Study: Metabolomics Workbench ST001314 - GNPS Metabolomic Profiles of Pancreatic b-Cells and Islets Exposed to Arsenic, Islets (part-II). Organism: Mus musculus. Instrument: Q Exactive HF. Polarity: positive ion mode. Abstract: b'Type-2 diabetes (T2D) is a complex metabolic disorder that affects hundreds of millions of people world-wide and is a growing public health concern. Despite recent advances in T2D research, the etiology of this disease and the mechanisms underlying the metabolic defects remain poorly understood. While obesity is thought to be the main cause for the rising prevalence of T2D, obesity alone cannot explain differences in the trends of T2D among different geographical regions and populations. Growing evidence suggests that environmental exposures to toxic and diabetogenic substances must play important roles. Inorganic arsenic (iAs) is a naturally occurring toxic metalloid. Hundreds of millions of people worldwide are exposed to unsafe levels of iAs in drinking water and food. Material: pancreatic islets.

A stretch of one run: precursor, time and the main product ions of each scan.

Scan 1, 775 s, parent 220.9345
57.0702 [3]
84.9597 [26]
90.9765 [100]
102.9705 [4]
105.0325 [3]
106.0863 [31]
159.1162 [3]
160.9221 [3]
161.0111 [4]
161.0960 [2]
161.1295 [3]
163.0300 [3]
175.0277 [10]
175.1478 [3]
189.0429 [5]
192.9837 [15]
203.1787 [3]
206.9292 [4]
207.0053 [8]
207.0549 [4]

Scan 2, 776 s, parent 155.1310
60.0809 [20]
80.9924 [3]
90.9032 [3]
93.9351 [1]
95.0082 [6]
99.0032 [10]
106.9434 [18]
108.9589 [18]
108.9899 [2]
111.0232 [3]
113.0188 [100]
118.9435 [2]
120.9594 [2]
122.9294 [2]
122.9746 [5]
123.0031 [9]
124.9544 [3]
126.9998 [1]
127.0344 [12]
136.9539 [2]
140.9410 [3]
141.0135 [56]

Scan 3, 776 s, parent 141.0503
75.0992 [3]
82.9477 [5]
95.0083 [9]
95.0850 [4]
96.9625 [8]
99.0046 [3]
108.9310 [3]
113.0189 [77]
122.9608 [3]
127.0345 [100]

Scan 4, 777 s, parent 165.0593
70.9801 [4]
84.9596 [100]
88.9903 [3]
91.9394 [5]
102.0093 [4]
102.9702 [15]
104.9483 [22]
104.9633 [4]
105.9647 [5]
106.0042 [3]
106.9636 [21]
116.9856 [7]
119.0187 [4]
120.0199 [25]
120.9804 [6]
121.0163 [11]
122.9572 [4]
134.0353 [3]
134.9963 [7]
138.0302 [5]
138.9536 [4]
152.9693 [5]

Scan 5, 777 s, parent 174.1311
81.9448 [2]
84.9440 [3]
98.9594 [28]
114.9640 [3]
116.9670 [2]
117.9660 [3]
118.0678 [7]
118.9635 [2]
130.9818 [2]
131.9817 [5]
132.0814 [10]
132.9787 [3]
142.9493 [5]
145.0889 [2]
145.9982 [3]
157.9989 [2]
159.0150 [6]
159.1036 [3]
160.0139 [41]
160.9615 [7]
161.0102 [21]
174.1287 [100]

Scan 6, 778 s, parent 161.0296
86.9929 [2]
88.0218 [2]
96.9375 [13]
97.0040 [3]
101.0076 [2]
102.9480 [2]
105.0037 [2]
113.0188 [13]
114.9484 [9]
115.0145 [100]
119.0164 [5]
119.9510 [2]
127.0345 [42]
128.9637 [2]
129.0302 [92]
132.9588 [10]
133.0249 [16]
137.0307 [2]
146.9727 [9]
147.0153 [8]
147.0411 [12]
159.0129 [3]

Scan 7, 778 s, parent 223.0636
84.9595 [47]
90.9471 [16]
105.9347 [19]
127.9559 [18]
145.0174 [26]
145.9657 [74]
149.0232 [34]
149.9609 [26]
159.9828 [22]
163.0274 [100]
163.9766 [80]
177.9623 [52]
177.9977 [43]
181.0381 [26]
181.9897 [16]
187.1466 [17]
191.0235 [56]
191.1040 [24]
194.9832 [21]
195.9738 [17]
205.1582 [19]
207.0340 [32]

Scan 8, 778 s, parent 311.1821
60.0809 [100]
84.9594 [10]
208.8819 [5]
209.1163 [6]
232.9276 [6]
237.1115 [5]
264.8731 [8]
265.9378 [4]
294.2174 [5]
297.0505 [2]
297.1415 [3]

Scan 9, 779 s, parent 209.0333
84.9597 [100]
98.9864 [3]
100.9585 [4]
102.9702 [15]
116.9858 [2]
116.9993 [1]
120.9808 [4]
134.9978 [2]
135.0811 [1]
144.9485 [1]
144.9853 [7]
144.9892 [7]
149.0117 [2]
162.9593 [3]
162.9960 [23]
177.0075 [5]
181.0027 [3]

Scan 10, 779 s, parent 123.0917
59.9306 [4]
60.9380 [7]
67.0545 [2]
76.9337 [1]
77.9413 [3]
80.0495 [1]
81.0700 [7]
83.0604 [2]
90.9487 [2]
93.9358 [7]
94.9435 [6]
95.0855 [2]
95.9517 [3]
99.0031 [2]
106.9435 [44]
107.9453 [1]
108.9591 [23]
109.9668 [2]
113.0185 [2]
118.9437 [2]
120.9591 [4]
123.0955 [100]

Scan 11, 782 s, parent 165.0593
70.9801 [4]
84.9596 [100]
91.9393 [5]
102.0092 [4]
102.9701 [16]
104.9483 [23]
104.9633 [5]
105.9647 [5]
106.0040 [4]
106.9636 [23]
116.9857 [7]
119.0188 [4]
120.0199 [25]
120.9806 [7]
121.0163 [13]
122.9584 [4]
134.0353 [4]
134.9963 [8]
138.0304 [6]
138.9533 [4]
139.0270 [3]
152.9695 [5]

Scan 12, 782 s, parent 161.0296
88.0216 [2]
95.0088 [2]
96.9375 [12]
97.0031 [4]
102.9481 [2]
105.0030 [2]
113.0187 [13]
114.9485 [7]
115.0145 [100]
119.0164 [5]
127.0346 [42]
128.9628 [2]
129.0302 [93]
130.9431 [2]
132.9586 [10]
133.0249 [15]
133.0619 [3]
137.0301 [2]
146.9730 [11]
147.0149 [8]
147.0406 [13]
159.0123 [2]

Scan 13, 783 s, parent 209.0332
84.9597 [100]
95.0855 [1]
98.9867 [4]
100.9582 [4]
101.9862 [1]
102.9703 [14]
116.9853 [2]
116.9988 [1]
120.9809 [4]
131.0019 [1]
134.9975 [2]
135.0807 [1]
144.9489 [2]
144.9846 [7]
149.0119 [2]
162.9590 [3]
162.9954 [23]
177.0103 [5]
181.0029 [3]
191.1822 [1]

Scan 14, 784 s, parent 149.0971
56.9423 [8]
72.9371 [16]
74.9527 [5]
84.9595 [59]
85.9634 [26]
86.9540 [21]
86.9645 [4]
87.9714 [6]
88.9321 [3]
88.9683 [22]
90.9475 [15]
101.0083 [4]
102.9480 [17]
102.9704 [5]
103.9678 [3]
104.9632 [100]
118.9788 [24]
119.0187 [15]
120.9587 [3]
122.9738 [21]
132.1016 [5]
136.9895 [18]

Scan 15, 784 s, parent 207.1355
84.9593 [45]
98.9594 [100]
99.9606 [8]
128.9555 [9]
142.9491 [56]
143.9523 [8]
146.9666 [28]
146.9936 [12]
160.9598 [96]
160.9868 [10]
161.0104 [9]
161.9606 [10]
162.0089 [10]
164.9771 [25]
165.0070 [15]
174.9749 [8]
178.9570 [51]
178.9909 [9]
179.9569 [8]
192.9696 [45]
193.9717 [9]
207.1362 [54]

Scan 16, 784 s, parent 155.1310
60.0809 [21]
80.9925 [4]
90.9033 [3]
93.9353 [2]
95.0083 [6]
99.0033 [10]
106.9434 [19]
108.9590 [20]
108.9867 [3]
111.0231 [2]
113.0188 [100]
118.9435 [2]
120.9595 [3]
122.9298 [2]
122.9745 [5]
123.0031 [9]
124.9543 [3]
127.0012 [1]
127.0344 [12]
136.9541 [2]
140.9407 [3]
141.0134 [53]

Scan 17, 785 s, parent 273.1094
69.0695 [4]
84.9587 [8]
95.0847 [5]
96.0793 [10]
109.1001 [4]
138.1262 [4]
139.1354 [64]
140.1433 [15]
182.9380 [8]
183.9094 [8]
192.1807 [5]
200.9500 [4]
201.9192 [5]
202.9092 [7]
209.2092 [12]
210.1926 [4]
226.9494 [4]
227.2178 [4]
227.9746 [4]
245.9820 [4]
255.2140 [100]
258.8969 [6]

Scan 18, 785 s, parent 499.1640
56.9646 [6]
98.9752 [41]
116.9859 [10]
119.0860 [6]
124.9911 [30]
143.0014 [56]
161.0130 [22]
185.0121 [35]
203.0225 [10]
233.0455 [9]
251.0588 [18]
259.0635 [13]
265.0738 [6]
277.0745 [19]
295.0876 [8]
319.0829 [7]
337.0957 [6]
365.0907 [16]
453.1594 [34]
471.1701 [44]
472.1721 [10]
499.1605 [100]

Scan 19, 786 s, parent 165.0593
70.9802 [4]
84.9596 [100]
88.9906 [3]
91.9393 [6]
102.0093 [4]
102.9702 [15]
104.9483 [22]
104.9632 [4]
105.9651 [4]
106.0041 [3]
106.9637 [22]
116.9858 [7]
119.0191 [4]
120.0200 [25]
120.9806 [7]
121.0163 [12]
122.9581 [4]
134.0356 [4]
134.9964 [7]
138.0306 [6]
138.9534 [3]
152.9692 [6]

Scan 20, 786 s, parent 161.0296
88.0212 [2]
95.0086 [2]
96.9376 [11]
97.0039 [4]
101.0081 [2]
105.0032 [2]
113.0188 [14]
114.9484 [8]
115.0146 [100]
119.0169 [6]
119.9513 [2]
127.0346 [44]
129.0302 [99]
132.9585 [13]
133.0251 [18]
133.0646 [2]
137.0304 [2]
146.9728 [11]
147.0148 [10]
147.0408 [15]
159.0132 [4]
161.0290 [2]

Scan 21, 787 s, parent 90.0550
72.0808 [100]
90.0549 [26]

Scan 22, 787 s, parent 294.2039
84.9597 [40]
173.9029 [9]
174.9000 [26]
191.9137 [11]
192.9111 [23]
219.9084 [9]
220.9056 [13]
230.8932 [8]
236.8808 [7]
237.9170 [10]
238.9166 [7]
247.9038 [27]
248.9006 [55]
261.9115 [9]
262.9151 [9]
265.9129 [24]
266.9109 [32]
277.2183 [8]
279.9192 [19]
280.1240 [11]
280.9225 [10]
294.2059 [100]

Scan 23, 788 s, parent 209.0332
84.9597 [100]
98.9865 [4]
100.9582 [4]
101.9865 [1]
102.9702 [15]
116.9857 [2]
116.9995 [1]
120.9806 [4]
131.0020 [1]
134.9979 [2]
144.9487 [1]
144.9844 [7]
149.0124 [2]
162.9591 [3]
162.9955 [25]
177.0081 [5]
181.0039 [3]

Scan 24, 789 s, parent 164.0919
56.9424 [12]
68.9821 [16]
72.9370 [20]
74.9527 [21]
86.9925 [12]
87.9715 [16]
88.9683 [46]
90.9477 [21]
99.9350 [76]
101.0082 [41]
104.9632 [100]
105.9345 [12]
117.9457 [63]
118.9427 [16]
119.0188 [98]
122.9738 [14]
131.9613 [24]
132.9582 [33]
135.9563 [12]
137.0293 [11]
149.9723 [14]
150.9685 [23]

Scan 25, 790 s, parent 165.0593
70.9802 [4]
84.9596 [100]
87.9936 [3]
88.9904 [3]
91.9394 [5]
102.0092 [4]
102.9702 [16]
104.9483 [23]
104.9634 [4]
105.9648 [5]
106.0040 [4]
106.9637 [22]
116.9857 [7]
119.0189 [4]
120.0200 [28]
120.9808 [6]
121.0163 [14]
122.9583 [4]
134.0356 [4]
134.9962 [7]
138.0305 [6]
152.9693 [5]

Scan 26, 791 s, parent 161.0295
86.0599 [1]
86.9929 [2]
88.0216 [2]
95.0088 [2]
96.9377 [11]
97.0036 [5]
113.0187 [14]
114.9483 [6]
115.0146 [100]
119.0169 [5]
119.9500 [1]
127.0345 [40]
128.9640 [2]
129.0302 [94]
132.9589 [8]
133.0248 [15]
133.0642 [2]
137.0293 [2]
146.9730 [9]
147.0148 [8]
147.0402 [10]
159.0132 [3]

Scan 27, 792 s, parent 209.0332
84.9596 [100]
98.9864 [4]
100.9584 [4]
101.9867 [1]
102.9702 [15]
116.9860 [3]
116.9994 [1]
120.9809 [3]
131.0023 [1]
134.9972 [2]
144.9491 [1]
144.9896 [7]
149.0119 [2]
162.9592 [3]
162.9959 [24]
177.0077 [6]
181.0037 [4]

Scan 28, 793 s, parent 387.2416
56.9647 [3]
60.0808 [3]
84.9603 [1]
185.0110 [1]
197.0852 [7]
203.0221 [3]
215.0953 [27]
229.1124 [2]
233.1055 [100]
234.1090 [3]
247.1216 [9]
251.1159 [27]
265.1305 [2]
341.0652 [1]
355.0515 [1]
355.1386 [4]
355.2185 [3]
369.1942 [6]
370.1988 [1]
373.2299 [17]
374.2308 [2]

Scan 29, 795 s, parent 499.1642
56.9649 [10]
98.9754 [39]
116.9858 [11]
124.9914 [29]
143.0016 [44]
161.0127 [17]
173.0128 [9]
185.0116 [31]
203.0213 [11]
233.0472 [12]
235.0646 [10]
251.0579 [25]
259.0648 [11]
265.0741 [16]
277.0730 [16]
319.0830 [12]
337.0951 [10]
365.0928 [22]
453.1577 [100]
454.1634 [16]
471.1704 [45]
499.1607 [99]

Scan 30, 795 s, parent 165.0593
70.9802 [5]
84.9596 [100]
88.9903 [3]
91.9394 [6]
102.0093 [5]
102.9701 [14]
104.9483 [23]
104.9635 [5]
105.9649 [5]
106.0040 [4]
106.9636 [23]
116.9857 [7]
119.0187 [5]
120.0199 [28]
120.9807 [6]
121.0163 [13]
122.9585 [4]
134.0354 [4]
134.9964 [7]
138.0303 [6]
138.9530 [3]
152.9693 [5]

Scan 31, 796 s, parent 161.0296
88.0216 [2]
95.0087 [2]
96.9376 [11]
97.0036 [4]
101.0079 [2]
102.9476 [1]
105.0034 [2]
113.0187 [14]
114.9482 [5]
115.0144 [100]
116.0530 [1]
119.0167 [5]
119.9507 [2]
127.0345 [43]
129.0301 [100]
132.9583 [9]
133.0248 [17]
137.0305 [2]
146.9732 [10]
147.0151 [9]
147.0406 [12]
159.0122 [3]

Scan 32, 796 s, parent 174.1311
81.9448 [2]
84.9434 [3]
98.9593 [26]
114.9642 [4]
116.9669 [3]
117.9660 [3]
118.0672 [7]
118.9629 [2]
130.9820 [2]
131.9816 [5]
132.0809 [11]
132.9787 [3]
142.9490 [4]
145.0885 [2]
145.9978 [3]
157.9978 [3]
159.0150 [4]
159.1040 [3]
160.0139 [43]
160.9610 [7]
161.0098 [20]
174.1284 [100]

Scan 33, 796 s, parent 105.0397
60.0446 [13]
70.0649 [57]
88.0757 [100]

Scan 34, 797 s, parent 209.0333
84.9596 [100]
98.9863 [4]
100.9584 [3]
102.9702 [12]
116.9852 [2]
116.9999 [1]
120.9807 [2]
131.0019 [1]
134.9972 [2]
144.9487 [2]
144.9833 [9]
149.0125 [2]
162.9587 [4]
162.9948 [22]
177.0075 [5]
181.0026 [3]
194.1304 [1]

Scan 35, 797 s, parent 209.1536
84.9596 [93]
98.9863 [4]
100.9584 [3]
101.9862 [1]
102.9702 [11]
116.9857 [2]
116.9999 [1]
120.9806 [2]
134.9971 [1]
144.9489 [1]
144.9843 [8]
149.0114 [2]
162.9589 [3]
162.9950 [22]
177.0076 [5]
181.0040 [2]
193.1217 [1]
194.1291 [1]
209.1534 [100]

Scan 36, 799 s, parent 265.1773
60.0813 [4]
84.9594 [8]
149.0237 [2]
158.9282 [3]
163.0319 [2]
176.9406 [2]
188.9703 [2]
190.9835 [3]
202.9861 [5]
204.9289 [2]
205.0078 [2]
214.9184 [2]
218.9478 [5]
219.0257 [4]
220.9960 [16]
232.9246 [9]
232.9973 [4]
236.9577 [6]
237.9091 [5]
250.9404 [3]
251.0073 [5]
265.1780 [100]

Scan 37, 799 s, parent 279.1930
80.9477 [7]
81.0696 [3]
84.9595 [23]
95.0852 [3]
149.0232 [10]
158.9275 [27]
176.9370 [12]
186.9225 [13]
194.9445 [3]
201.0455 [3]
204.9330 [17]
214.9168 [16]
219.0555 [3]
222.9428 [4]
232.9274 [90]
233.9282 [4]
235.8955 [3]
246.9435 [14]
250.9380 [43]
264.9541 [6]
265.9389 [4]
279.1934 [100]

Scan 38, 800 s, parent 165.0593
70.9801 [5]
84.9596 [100]
88.9904 [4]
91.9395 [6]
102.0094 [5]
102.9701 [14]
104.9483 [25]
104.9634 [5]
105.9650 [5]
106.0038 [4]
106.9637 [25]
116.9859 [7]
119.0187 [5]
120.0200 [29]
120.9806 [6]
121.0163 [15]
122.9588 [4]
134.0357 [4]
134.9963 [6]
138.0304 [6]
138.9534 [4]
152.9690 [6]

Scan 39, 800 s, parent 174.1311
84.9437 [3]
88.0214 [2]
98.9595 [25]
114.9644 [3]
116.9667 [3]
117.9657 [3]
118.0674 [6]
118.9639 [2]
130.9824 [2]
131.9824 [5]
132.0812 [12]
132.9787 [2]
142.9493 [4]
145.0885 [2]
145.9972 [3]
157.9977 [3]
159.0158 [5]
159.1038 [3]
160.0141 [41]
160.9619 [6]
161.0101 [18]
174.1286 [100]

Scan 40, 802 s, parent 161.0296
86.9933 [2]
95.0086 [2]
96.9377 [11]
97.0040 [4]
101.0086 [2]
103.9392 [1]
105.0035 [2]
113.0187 [14]
114.9485 [6]
115.0146 [100]
119.0168 [5]
127.0347 [42]
128.9638 [2]
129.0303 [99]
132.9588 [9]
133.0249 [17]
133.0652 [2]
137.0293 [2]
146.9732 [10]
147.0154 [7]
147.0408 [12]
159.0131 [2]

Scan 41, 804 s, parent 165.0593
70.9802 [6]
84.9597 [100]
87.9936 [4]
88.9905 [4]
91.9396 [7]
102.0093 [6]
102.9703 [13]
104.9484 [26]
104.9634 [4]
105.9652 [5]
106.0042 [4]
106.9638 [25]
116.9859 [8]
119.0191 [5]
120.0201 [31]
120.9809 [5]
121.0164 [16]
122.9584 [4]
134.0356 [4]
134.9966 [6]
138.0305 [7]
152.9694 [6]

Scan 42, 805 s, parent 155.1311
60.0809 [24]
80.9928 [3]
90.9032 [3]
90.9491 [2]
93.9353 [2]
95.0084 [6]
99.0033 [10]
106.9435 [23]
108.9590 [21]
108.9905 [2]
111.0232 [2]
113.0188 [100]
118.9430 [1]
120.9593 [3]
122.9300 [2]
122.9748 [5]
123.0031 [9]
124.9539 [3]
127.0345 [12]
136.9545 [2]
140.9410 [3]
141.0136 [53]

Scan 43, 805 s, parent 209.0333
84.9596 [100]
98.9864 [3]
100.9581 [3]
101.9864 [1]
102.9701 [13]
116.9858 [2]
117.0000 [1]
120.9805 [3]
134.9971 [2]
144.9486 [1]
144.9843 [7]
149.0108 [2]
153.1285 [1]
162.9591 [3]
162.9953 [23]
177.0068 [5]
181.0029 [3]

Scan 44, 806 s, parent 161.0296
86.9924 [2]
88.0216 [2]
95.0085 [2]
96.9376 [11]
97.0039 [5]
105.0033 [2]
113.0187 [15]
114.9478 [7]
115.0145 [100]
119.0169 [6]
119.9512 [1]
127.0345 [45]
128.9637 [1]
129.0301 [100]
132.9583 [9]
133.0248 [17]
133.0642 [2]
137.0303 [2]
146.9733 [10]
147.0149 [9]
147.0407 [13]
159.0132 [2]

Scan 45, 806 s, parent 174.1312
84.9439 [2]
88.0215 [2]
98.9594 [25]
114.9638 [3]
116.9664 [3]
117.9657 [3]
118.0673 [6]
130.9822 [3]
131.9820 [5]
132.0814 [12]
132.9786 [2]
142.9493 [5]
145.0892 [2]
145.9967 [3]
146.9940 [2]
157.9984 [3]
159.0154 [4]
159.1040 [3]
160.0139 [42]
160.9613 [8]
161.0100 [21]
174.1286 [100]

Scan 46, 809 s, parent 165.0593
70.9802 [6]
84.9596 [100]
88.9904 [4]
91.9396 [7]
102.0093 [5]
102.9702 [14]
104.9483 [28]
104.9633 [5]
105.9651 [5]
106.9637 [29]
111.0804 [5]
116.9857 [7]
119.0188 [5]
120.0200 [33]
120.9806 [8]
121.0164 [17]
122.9582 [5]
134.0355 [5]
134.9963 [8]
138.0303 [7]
138.9535 [4]
152.9691 [7]

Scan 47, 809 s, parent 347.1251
60.0803 [3]
80.9472 [7]
84.9572 [4]
88.9525 [56]
90.9765 [17]
95.0837 [5]
106.9613 [7]
107.0845 [7]
121.0989 [5]
135.1163 [18]
157.0158 [6]
161.0453 [4]
191.1763 [7]
207.0523 [24]
215.0500 [5]
217.1136 [5]
233.0605 [11]
279.1164 [5]
297.1357 [19]
315.1459 [100]
316.1415 [5]
333.1577 [27]

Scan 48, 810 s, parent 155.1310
60.0809 [22]
80.9929 [3]
90.9030 [3]
90.9474 [2]
93.9349 [1]
95.0082 [6]
99.0032 [11]
106.9433 [22]
108.9589 [21]
108.9901 [2]
111.0232 [2]
113.0187 [100]
120.9590 [3]
122.9298 [2]
122.9748 [6]
123.0034 [8]
124.9539 [3]
126.9998 [2]
127.0343 [13]
136.9545 [2]
140.9400 [2]
141.0135 [56]

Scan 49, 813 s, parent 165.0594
70.9802 [6]
84.9597 [100]
87.9935 [4]
88.9906 [4]
91.9395 [6]
102.0094 [6]
102.9702 [13]
104.9483 [27]
104.9633 [5]
105.9651 [5]
106.0040 [4]
106.9638 [27]
116.9858 [8]
119.0187 [5]
120.0200 [33]
120.9808 [5]
121.0164 [16]
122.9583 [4]
134.0358 [4]
134.9962 [7]
138.0305 [6]
152.9695 [6]

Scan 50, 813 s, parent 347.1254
80.0071 [35]
80.9476 [80]
84.9597 [56]
90.9761 [100]
96.9824 [39]
207.0602 [88]

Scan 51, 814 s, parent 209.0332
84.9596 [100]
95.0855 [1]
98.9866 [4]
100.9582 [4]
101.9865 [1]
102.9702 [14]
107.0853 [1]
116.9861 [2]
120.9806 [3]
121.1010 [1]
125.0967 [1]
131.0018 [1]
134.9935 [2]
135.1168 [2]
144.9484 [2]
144.9844 [7]
149.0127 [2]
153.1274 [2]
162.9588 [3]
162.9946 [24]
177.0066 [6]
181.0045 [3]

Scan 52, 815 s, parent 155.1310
60.0810 [24]
80.9928 [3]
90.9032 [4]
90.9486 [2]
93.9355 [2]
95.0083 [7]
99.0034 [11]
106.9434 [24]
108.9590 [24]
108.9898 [2]
111.0231 [2]
113.0189 [100]
118.9434 [2]
120.9587 [3]
122.9297 [2]
122.9742 [5]
123.0033 [10]
124.9538 [3]
127.0345 [11]
136.9538 [2]
140.9406 [3]
141.0135 [53]

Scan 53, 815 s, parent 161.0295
68.9821 [2]
86.9926 [2]
88.0212 [2]
95.0085 [2]
96.9376 [11]
97.0037 [4]
105.0031 [2]
113.0187 [13]
114.9479 [7]
115.0144 [100]
119.0170 [6]
127.0344 [41]
129.0301 [91]
132.9583 [9]
133.0246 [16]
133.0641 [2]
133.1016 [2]
137.0300 [2]
146.9734 [10]
147.0147 [8]
147.0403 [10]
159.0126 [2]

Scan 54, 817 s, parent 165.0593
69.9829 [4]
70.9803 [7]
84.9596 [100]
87.9936 [4]
88.9905 [4]
91.9394 [7]
102.0094 [6]
102.9701 [13]
104.9483 [29]
104.9633 [5]
105.9649 [6]
106.9637 [29]
116.9857 [7]
119.0189 [5]
120.0200 [36]
120.9807 [6]
121.0164 [17]
122.9583 [4]
134.0356 [5]
134.9964 [6]
138.0304 [7]
152.9690 [6]

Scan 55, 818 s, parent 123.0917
59.9304 [5]
59.9406 [2]
60.9381 [7]
67.0540 [2]
76.9328 [2]
77.9406 [4]
80.0493 [2]
81.0694 [4]
83.0603 [1]
93.9351 [7]
94.9433 [5]
95.9512 [3]
99.0036 [2]
106.9435 [45]
107.9443 [1]
108.9592 [23]
109.9665 [4]
111.9473 [2]
113.0186 [3]
118.9429 [2]
120.9589 [4]
123.0950 [100]

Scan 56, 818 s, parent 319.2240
84.9599 [39]
103.0544 [75]
127.0552 [13]
128.0612 [14]
143.0502 [15]
145.0650 [84]
155.0602 [73]
191.0156 [100]
203.0602 [10]
221.0693 [20]
227.1004 [9]
245.1056 [42]
259.1200 [12]
263.1178 [24]
269.8934 [9]
273.1002 [16]
277.1266 [13]
287.1142 [28]
305.1638 [17]

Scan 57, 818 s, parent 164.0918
68.9821 [21]
72.9370 [18]
74.9527 [19]
86.9528 [12]
86.9926 [13]
87.9714 [16]
88.9683 [43]
90.9476 [17]
99.9350 [76]
101.0082 [42]
104.9633 [88]
105.9346 [12]
117.9456 [64]
118.9424 [14]
119.0188 [100]
122.9737 [13]
131.9613 [25]
132.9582 [29]
135.9564 [12]
137.0292 [11]
149.9722 [15]
150.9687 [20]

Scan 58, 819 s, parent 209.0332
84.9597 [100]
95.0859 [1]
98.9869 [4]
100.9584 [5]
101.9864 [1]
102.9702 [15]
116.9859 [2]
117.0000 [1]
120.9809 [3]
131.0019 [1]
134.9971 [2]
144.9487 [2]
144.9840 [7]
149.0115 [2]
162.9587 [3]
162.9946 [24]
177.0070 [6]
181.0027 [4]
191.1794 [1]

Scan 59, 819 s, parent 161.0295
86.0600 [1]
86.9928 [2]
88.0215 [1]
95.0082 [2]
96.9377 [11]
97.0037 [4]
101.0080 [2]
102.9476 [1]
113.0190 [15]
114.9489 [6]
115.0146 [100]
119.0179 [6]
127.0126 [1]
127.0346 [45]
129.0303 [97]
132.9584 [8]
133.0248 [16]
137.0301 [2]
146.9736 [9]
147.0150 [8]
147.0408 [11]
159.0132 [2]

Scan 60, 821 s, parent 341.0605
90.9750 [4]
133.0165 [3]
295.0262 [8]
309.1798 [8]
313.0305 [3]
327.1925 [4]
341.0583 [100]

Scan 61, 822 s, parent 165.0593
69.9828 [4]
70.9802 [7]
84.9595 [100]
87.9935 [4]
88.9901 [4]
91.9395 [7]
102.0091 [7]
102.9701 [13]
104.9482 [30]
104.9633 [5]
105.9651 [5]
106.9636 [29]
116.9857 [8]
119.0187 [6]
120.0199 [35]
120.9806 [5]
121.0163 [17]
122.9573 [4]
134.0355 [5]
134.9962 [6]
138.0304 [7]
152.9689 [7]

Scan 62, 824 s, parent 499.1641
56.9649 [13]
98.9753 [21]
110.9754 [16]
124.9914 [12]
128.9859 [11]
143.0014 [16]
155.0013 [14]
173.0117 [12]
185.0137 [21]
203.0221 [13]
231.0160 [18]
233.0482 [9]
247.0651 [10]
251.0577 [26]
265.0754 [16]
307.0837 [13]
319.0874 [10]
337.0943 [16]
365.0921 [41]
453.1572 [100]
454.1609 [15]
471.1667 [42]

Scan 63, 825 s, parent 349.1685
71.9518 [1]
84.9596 [100]
102.9701 [12]
116.9859 [2]
120.9810 [2]
223.0273 [2]
261.0805 [1]
279.0917 [4]
317.1398 [20]
335.1520 [90]
336.1585 [4]
